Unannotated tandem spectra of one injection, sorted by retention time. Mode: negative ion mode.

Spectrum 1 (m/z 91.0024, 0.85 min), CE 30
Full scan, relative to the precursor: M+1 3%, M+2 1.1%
{"peakList": [[88.906, 100]]}

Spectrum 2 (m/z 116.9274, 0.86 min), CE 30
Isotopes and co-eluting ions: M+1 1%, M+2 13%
{"peakList": [[116.927, 100], [99.925, 17], [73.028, 2]]}

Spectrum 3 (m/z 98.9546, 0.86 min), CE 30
{"peakList": [[98.955, 100], [98.906, 1], [97.930, 3]]}

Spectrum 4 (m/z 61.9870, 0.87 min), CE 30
{"peakList": [[61.987, 100]]}

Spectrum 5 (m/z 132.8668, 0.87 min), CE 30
{"peakList": [[132.867, 100], [115.003, 6], [108.105, 1], [71.012, 5], [69.024, 1]]}

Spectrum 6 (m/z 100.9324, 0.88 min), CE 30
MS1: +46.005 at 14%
{"peakList": [[100.932, 100], [73.028, 1]]}

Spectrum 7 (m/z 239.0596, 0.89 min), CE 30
{"peakList": [[223.028, 100], [223.003, 2], [91.021, 6]]}

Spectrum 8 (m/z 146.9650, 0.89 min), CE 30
{"peakList": [[102.948, 19], [87.924, 3], [76.945, 3], [61.987, 100]]}

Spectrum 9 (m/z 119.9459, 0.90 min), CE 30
{"peakList": [[107.802, 2], [100.707, 2], [70.685, 2], [64.207, 3], [61.987, 100], [55.557, 2]]}

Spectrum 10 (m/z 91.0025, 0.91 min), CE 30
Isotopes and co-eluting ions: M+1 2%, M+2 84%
{"peakList": [[88.617, 100]]}

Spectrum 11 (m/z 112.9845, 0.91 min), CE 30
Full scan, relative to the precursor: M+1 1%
{"peakList": [[101.587, 69], [96.908, 65], [91.571, 68], [77.422, 66], [68.994, 100]]}

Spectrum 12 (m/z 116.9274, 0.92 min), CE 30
{"peakList": [[116.927, 100], [99.925, 18], [73.028, 3]]}

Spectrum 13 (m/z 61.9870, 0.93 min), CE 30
{"peakList": [[61.987, 100]]}

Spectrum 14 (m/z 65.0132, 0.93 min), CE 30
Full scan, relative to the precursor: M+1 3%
{"peakList": [[65.013, 100], [64.005, 3]]}

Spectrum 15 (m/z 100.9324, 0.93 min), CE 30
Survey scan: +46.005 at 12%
{"peakList": [[100.932, 100], [73.028, 1], [65.047, 1], [59.012, 1]]}

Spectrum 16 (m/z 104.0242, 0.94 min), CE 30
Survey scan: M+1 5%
{"peakList": [[99.925, 100], [77.865, 37], [74.023, 54], [73.821, 35], [72.007, 43], [56.576, 43]]}

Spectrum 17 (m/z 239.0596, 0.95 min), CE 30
{"peakList": [[239.061, 1], [223.028, 100], [195.139, 48], [182.058, 2], [179.107, 1], [167.143, 4], [154.063, 13], [111.080, 1], [109.065, 1], [101.060, 3], [91.021, 7]]}

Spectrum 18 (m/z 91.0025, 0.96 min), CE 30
{"peakList": [[64.018, 21], [50.002, 100]]}

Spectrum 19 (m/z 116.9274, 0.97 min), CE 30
{"peakList": [[116.927, 100], [99.925, 16], [73.028, 3]]}

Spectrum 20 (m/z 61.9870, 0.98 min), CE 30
{"peakList": [[61.987, 100]]}

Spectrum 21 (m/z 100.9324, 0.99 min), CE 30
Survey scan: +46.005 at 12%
{"peakList": [[100.932, 100], [73.028, 1]]}

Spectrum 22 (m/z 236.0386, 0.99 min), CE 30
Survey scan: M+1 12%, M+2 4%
{"peakList": [[236.038, 5], [57.974, 100]]}

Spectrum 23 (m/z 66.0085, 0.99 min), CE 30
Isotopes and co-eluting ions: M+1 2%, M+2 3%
{"peakList": [[66.008, 100]]}

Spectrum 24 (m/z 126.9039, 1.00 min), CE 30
{"peakList": [[126.931, 1], [126.927, 1], [126.904, 100], [126.882, 1]]}

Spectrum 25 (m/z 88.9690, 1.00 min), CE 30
{"peakList": [[88.969, 100], [82.971, 3], [60.974, 48]]}

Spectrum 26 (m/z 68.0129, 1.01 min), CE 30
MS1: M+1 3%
{"peakList": [[68.013, 100], [65.997, 3], [50.002, 22]]}

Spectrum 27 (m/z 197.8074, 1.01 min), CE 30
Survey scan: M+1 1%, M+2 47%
{"peakList": [[197.807, 100], [162.838, 96], [160.841, 35], [153.899, 1], [61.987, 1]]}

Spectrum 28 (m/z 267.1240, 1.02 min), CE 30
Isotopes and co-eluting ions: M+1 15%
{"peakList": [[233.177, 4], [217.097, 16], [217.075, 4], [131.948, 4], [57.974, 100], [54.037, 4]]}

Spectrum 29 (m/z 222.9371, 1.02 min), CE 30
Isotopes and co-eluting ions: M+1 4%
{"peakList": [[126.904, 100], [126.881, 1]]}

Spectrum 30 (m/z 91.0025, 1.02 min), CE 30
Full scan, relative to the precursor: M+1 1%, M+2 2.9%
{"peakList": [[84.939, 69], [79.079, 74], [50.024, 74], [50.002, 100]]}

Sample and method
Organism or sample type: Arabidopsis thaliana
MS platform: Thermo Q Exactive HF hybrid Orbitrap
Preparation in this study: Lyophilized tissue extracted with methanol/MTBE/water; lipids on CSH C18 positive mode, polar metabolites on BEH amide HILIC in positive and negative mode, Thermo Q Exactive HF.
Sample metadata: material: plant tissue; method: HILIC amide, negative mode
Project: Arabidopsis Nit1 knockout metabolomics
Accession: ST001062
